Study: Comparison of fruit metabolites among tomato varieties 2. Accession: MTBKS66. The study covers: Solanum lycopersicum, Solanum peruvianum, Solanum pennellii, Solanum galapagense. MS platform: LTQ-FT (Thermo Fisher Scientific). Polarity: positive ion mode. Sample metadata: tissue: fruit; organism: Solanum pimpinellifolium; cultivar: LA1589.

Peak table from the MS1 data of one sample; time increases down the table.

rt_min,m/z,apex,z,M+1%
23.26,359.745,5.2e4,-,-
23.26,539.623,5.1e4,-,-
23.26,269.810,4.7e4,-,-
23.35,969.410,4.0e4,-,-
23.35,610.274,1.7e4,-,-
23.41,236.184,4.6e4,-,-
23.41,609.299,8.8e3,-,-
23.43,1092.950,1.8e4,-,-
23.45,1192.312,4.6e4,2,130
23.45,491.157,3.1e4,-,-
23.48,378.031,4.2e4,-,-
23.48,1193.062,3.9e4,-,-
23.50,1199.432,5.8e4,-,-
23.50,1101.708,2.3e4,-,-
23.52,1129.412,2.9e4,-,-
23.52,616.078,1.9e4,-,-
23.55,538.158,7.9e4,1,26
23.55,1058.288,6.7e4,1,55
23.58,1163.799,7.8e4,2,128
23.58,1164.547,6.2e4,-,-
23.58,1070.984,2.1e4,-,-
23.58,394.319,1.2e4,-,-
23.64,600.260,4.2e4,-,-
23.64,235.179,3.3e4,-,-
23.67,377.042,4.9e4,-,-
23.67,693.278,4.2e4,-,-
23.67,309.998,1.2e4,-,-
23.69,541.264,1.8e4,-,-
23.69,1093.237,1.6e4,-,-
23.69,1093.489,1.2e4,-,-
23.69,610.296,4.5e3,-,-
23.72,380.028,1.5e4,-,-
23.75,266.233,3.0e4,-,-
23.75,743.370,1.7e4,-,-
23.78,551.131,5.5e4,-,-
23.78,810.898,2.0e4,-,-
23.80,610.213,1.1e4,-,-
23.80,294.264,9.9e3,-,-
23.80,810.881,9.8e3,-,-
23.80,540.602,7.7e3,-,-
23.83,841.352,3.7e4,-,-
23.83,143.118,1.5e4,-,-
23.89,538.156,2.3e4,-,-
23.89,811.400,8.9e3,-,-
23.92,142.098,6.9e4,-,-
23.92,677.283,5.8e4,-,-
23.95,543.280,2.8e4,-,-
23.98,379.039,5.7e4,-,-
24.01,607.202,4.0e4,-,-
24.01,810.396,2.2e4,-,-
24.01,469.354,2.0e4,1,46
24.01,195.088,1.2e4,-,-
24.01,236.114,7.1e3,-,-
24.05,539.155,8.5e4,-,-
24.08,541.281,2.1e4,-,-
24.08,224.186,1.3e4,-,-
24.08,380.041,7.0e3,-,-
24.12,198.185,1.4e4,-,-
24.15,810.380,1.3e4,-,-
24.21,659.260,3.5e4,-,-
24.21,266.233,3.4e4,-,-
24.21,938.407,2.8e4,-,-
24.21,701.207,2.5e4,-,-
24.24,142.098,7.2e4,-,-
24.27,249.206,3.1e4,-,-
24.27,239.212,1.9e4,-,-
24.27,309.998,1.6e4,-,-
24.27,1109.612,1.2e4,-,-
24.30,142.100,5.4e3,-,-
24.33,143.118,1.3e4,-,-
24.33,308.001,1.2e4,-,-
24.33,376.045,5.7e3,-,-
24.36,609.298,7.1e3,-,-
24.39,235.178,2.3e4,-,-
24.39,224.186,1.4e4,-,-
24.39,236.114,9.6e3,-,-
24.39,540.602,9.5e3,-,-
24.42,142.098,6.6e4,-,-
24.42,607.202,3.6e4,-,-
24.42,207.158,9.7e3,-,-
24.46,543.279,2.1e4,-,-
24.56,485.202,3.5e4,-,-
24.56,810.935,7.3e3,-,-
24.56,380.042,6.7e3,-,-
24.59,381.035,1.8e4,-,-
24.59,359.752,1.0e4,-,-
24.62,236.184,5.0e4,-,-
24.66,1195.611,4.4e4,-,-
24.70,379.038,5.9e4,-,-
24.70,249.206,3.3e4,-,-
24.70,1140.656,1.1e4,-,-
24.73,787.209,6.5e4,-,-
24.73,657.244,2.6e4,-,-
24.76,469.354,2.0e4,-,-
24.76,1103.701,1.0e4,-,-
24.76,235.185,6.0e3,-,-
24.80,309.998,1.3e4,-,-
24.83,382.029,1.4e4,-,-
24.83,658.248,1.2e4,-,-
24.92,541.281,2.2e4,-,-
24.92,252.216,9.9e3,-,-
24.96,224.185,6.7e4,-,-
24.96,266.233,3.1e4,-,-
24.96,540.938,1.1e4,-,-
24.99,195.088,1.2e4,-,-
25.02,229.141,1.3e4,-,-
25.02,245.115,1.2e4,-,-
25.02,239.212,1.2e4,-,-
25.02,235.156,4.8e3,-,-
25.05,252.217,4.8e4,-,-
25.05,1495.779,1.4e4,-,-
25.05,238.201,9.5e3,-,-
25.10,379.038,5.7e4,-,-
25.14,207.159,5.4e4,-,-
25.14,818.412,1.7e4,-,-
25.14,540.621,5.5e3,-,-
25.17,807.324,8.7e4,1,48
25.17,610.211,1.1e4,-,-
25.17,609.298,6.8e3,-,-
25.20,142.097,8.1e4,-,-
25.27,377.041,7.0e4,-,-
25.27,236.184,5.7e4,-,-
25.27,324.207,8.5e3,-,-
25.30,198.185,1.7e4,-,-
25.34,539.620,1.4e4,-,-
25.34,239.212,1.4e4,-,-
25.37,143.118,1.4e4,-,-
25.41,1103.700,8.8e3,-,-
25.41,379.043,5.4e3,-,-
25.44,142.098,6.0e3,-,-
25.44,811.381,5.3e3,-,-
25.48,308.000,1.5e4,-,-
25.48,610.294,1.1e4,-,-
25.51,381.035,2.0e4,-,-
25.51,239.212,1.4e4,-,-
25.51,541.265,8.0e3,-,-
25.54,269.813,1.2e4,-,-
25.54,359.744,1.1e4,-,-
25.58,937.238,6.3e4,1,64
25.58,503.212,3.9e4,-,-
25.61,376.042,2.3e4,-,-
25.65,378.042,8.8e3,-,-
25.69,965.458,3.3e4,-,-
25.72,199.029,1.0e4,-,-
25.75,249.206,2.5e4,-,-
25.75,892.400,2.4e4,1,75
25.75,235.176,6.5e3,-,-
25.78,142.098,7.1e4,-,-
25.78,567.248,5.0e4,-,-
25.81,198.185,1.5e4,-,-
25.87,609.270,6.8e4,-,-
25.87,541.264,5.9e4,-,-
25.87,469.354,2.5e4,-,-
25.87,382.029,1.5e4,-,-
25.90,893.344,1.8e4,-,-
25.90,539.614,1.2e4,-,-
25.90,308.000,1.2e4,-,-
25.93,249.206,2.9e4,-,-
25.93,239.212,1.8e4,-,-
25.93,812.415,1.2e4,-,-
25.97,266.232,3.8e4,-,-
25.97,1123.643,4.0e3,-,-
26.04,224.186,1.9e4,-,-
26.04,810.432,1.3e4,-,-
26.04,391.284,1.1e4,-,-
26.04,376.045,8.6e3,-,-
26.07,618.305,5.1e4,-,-
26.11,609.290,2.4e4,-,-
26.17,627.270,4.1e4,-,-
26.17,308.000,1.3e4,-,-
26.17,271.188,8.1e3,-,-
26.20,922.411,3.4e4,1,48
26.20,469.353,2.9e4,-,-
26.20,811.378,5.2e3,-,-
26.23,236.184,4.7e4,-,-
26.23,378.039,2.9e4,-,-
26.23,239.212,1.6e4,-,-
26.23,1103.641,5.6e3,-,-
26.26,810.397,3.0e4,-,-
26.26,143.118,1.1e4,-,-
26.26,236.114,9.8e3,-,-
26.26,378.045,7.7e3,-,-
26.26,1125.682,6.1e3,-,-
26.29,249.206,3.2e4,-,-
26.29,810.934,9.8e3,-,-
26.33,359.749,1.1e4,-,-
26.36,376.042,2.8e4,-,-
26.36,541.281,2.3e4,-,-
26.36,609.298,1.1e4,-,-
26.36,612.208,7.8e3,-,-
26.43,523.253,5.1e4,-,-
26.43,558.290,3.4e4,-,-
26.43,266.232,3.2e4,-,-
26.46,142.098,7.3e4,-,-
26.46,540.612,6.4e4,-,-
26.50,380.042,7.1e3,-,-
26.56,142.097,7.7e4,-,-
26.59,344.149,4.0e4,-,-
26.59,539.608,1.2e4,-,-
26.62,309.998,1.8e4,-,-
